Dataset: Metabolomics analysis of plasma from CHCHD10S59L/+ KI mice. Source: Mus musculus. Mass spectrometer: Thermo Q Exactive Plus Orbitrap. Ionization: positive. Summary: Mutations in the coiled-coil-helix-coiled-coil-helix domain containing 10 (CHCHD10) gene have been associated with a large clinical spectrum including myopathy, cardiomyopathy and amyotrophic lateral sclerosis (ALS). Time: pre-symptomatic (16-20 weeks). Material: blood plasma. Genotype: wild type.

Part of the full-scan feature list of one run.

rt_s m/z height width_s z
1050 453.786 5.5e5 1 -
1050 301.889 4.5e5 1 -
1050 299.890 4.2e5 1 -
1050 200.973 4.0e5 1 -
1050 280.869 4.0e5 1 -
1050 258.111 3.5e5 1 -
1050 116.082 3.0e5 2 -
1050 129.066 2.7e5 1 -
1050 306.893 2.6e5 1 -
1050 489.807 2.6e5 1 -
1050 146.981 3.1e5 7 -
1051 303.885 2.0e6 1 -
1051 186.957 8.5e5 1 -
1051 494.813 7.9e5 1 1
1051 470.813 5.7e5 1 -
1051 100.076 4.3e5 42 -
1051 512.824 2.9e5 2 -
1051 71.061 2.5e5 2 -
1051 471.797 4.6e5 1 -
1051 453.786 3.0e5 1 -
1053 72.082 4.0e5 29 -
1054 361.225 5.3e5 3 2
1055 678.938 2.5e5 10 -
1055 223.989 1.0e6 4 -
1055 186.957 9.0e5 3 -
1055 158.962 8.7e5 2 -
1055 104.108 6.9e5 3 -
1055 199.988 4.7e5 3 -
1055 61.041 4.1e5 12 -
1055 141.984 4.0e5 3 -
1055 140.996 4.0e5 3 -
1055 200.973 4.0e5 5 -
1055 69.046 3.6e5 5 -
1055 227.983 3.5e5 2 -
1055 301.889 3.1e5 3 -
1055 162.113 3.0e5 5 -
1055 306.893 2.9e5 3 -
1055 258.111 2.8e5 2 -
1055 161.970 2.8e5 3 -
1055 71.061 2.7e5 1 -
1055 143.959 3.7e5 4 -
1055 116.972 2.9e5 6 -
1056 184.986 1.2e6 3 1
1056 494.813 9.2e5 2 1
1056 470.813 9.0e5 3 1
1056 471.797 7.8e5 3 1
1056 488.824 6.7e5 3 1
1056 453.786 4.1e5 3 1
1056 670.439 3.9e5 10 2
1056 512.824 3.8e5 2 1
1056 299.890 3.7e5 3 -
1056 507.846 3.3e5 2 1
1056 491.820 2.8e5 2 -
1056 489.807 2.6e5 3 -
1056 678.436 3.3e5 10 1
1062 241.130 3.1e5 3 -
1062 139.988 5.6e5 3 -
1062 59.061 2.4e5 45 -
1063 102.092 3.5e5 42 -
1068 61.041 3.8e5 3 -
1070 146.166 3.2e5 2 -
1071 61.041 4.4e5 3 -
1071 125.987 8.3e5 9 -
1071 84.960 5.2e5 15 -
1072 167.013 8.8e5 12 1
1072 114.092 5.1e5 22 -
1072 61.041 4.6e5 1 -
1072 72.082 3.8e5 32 -
1072 439.680 3.5e5 4 2
1072 102.092 3.5e5 6 -
1072 74.061 3.4e5 6 -
1072 132.066 2.8e5 274 -
1072 143.997 2.6e5 14 -
1073 222.113 2.4e5 31 -
1074 88.040 2.4e5 8 -
1074 74.061 3.9e5 2 -
1074 242.114 5.5e5 3 1
1077 74.061 4.4e5 2 -
1080 119.090 7.8e5 42 -
1080 60.045 4.9e5 16 -
1081 73.029 2.7e5 2 -
1081 551.323 2.8e5 6 -
1082 70.066 3.3e5 41 -
1083 74.061 5.2e5 6 -
1083 276.005 3.9e5 20 -
1083 73.029 2.7e5 2 -
1084 102.092 5.3e5 13 -
1084 102.056 8.4e5 32 -
1084 73.029 2.8e5 2 -
1085 74.061 5.3e5 2 -
1085 154.991 3.1e5 25 -
1086 113.964 6.4e5 46 -
1086 60.045 7.1e5 10 -
1087 74.061 5.8e5 3 -
1087 104.071 4.6e5 24 -
1087 73.029 3.0e5 3 -
1088 102.092 5.4e5 11 -
1088 132.066 5.2e5 17 -
1089 73.029 3.0e5 4 -
1089 117.074 2.5e5 26 -
